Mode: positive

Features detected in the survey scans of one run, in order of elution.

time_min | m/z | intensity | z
18.57 | 246.857 | 4.1e1 | -
18.57 | 100.935 | 2.0e1 | -
18.57 | 115.975 | 1.5e1 | -
18.58 | 159.966 | 2.5e1 | -
18.59 | 116.955 | 1.3e1 | -
18.60 | 145.934 | 4.6e1 | -
18.60 | 114.976 | 2.0e1 | -
18.60 | 184.991 | 1.3e1 | -
18.60 | 112.966 | 2.0e1 | -
18.61 | 159.972 | 2.3e1 | -
18.61 | 163.939 | 1.4e1 | -
18.62 | 146.941 | 2.2e1 | -
18.62 | 158.004 | 1.2e1 | -
18.63 | 142.966 | 3.6e1 | -
18.65 | 182.967 | 2.2e1 | -
18.65 | 186.953 | 3.6e1 | -
18.66 | 246.860 | 3.6e1 | -
18.70 | 246.857 | 2.8e1 | -
18.71 | 114.973 | 2.2e1 | -
18.71 | 193.919 | 2.1e1 | -
18.71 | 158.001 | 1.4e1 | -
18.74 | 159.970 | 2.0e1 | -
18.75 | 100.939 | 2.4e1 | -
18.80 | 193.921 | 2.1e1 | -
18.80 | 414.745 | 1.3e1 | -
18.80 | 408.765 | 1.3e1 | -
18.83 | 146.939 | 2.9e1 | -
18.84 | 246.853 | 2.2e1 | -
18.85 | 143.961 | 3.9e1 | -
18.85 | 263.853 | 1.8e1 | -
18.93 | 159.973 | 2.0e1 | -
18.93 | 163.937 | 1.9e1 | -
18.94 | 154.985 | 1.2e1 | -
18.95 | 143.961 | 4.0e1 | -
18.97 | 258.879 | 2.3e1 | -
18.97 | 182.972 | 1.6e1 | -
18.98 | 158.004 | 1.3e1 | -
18.99 | 128.957 | 4.8e1 | -
19.05 | 163.943 | 1.7e1 | -
19.10 | 118.947 | 6.4e1 | -
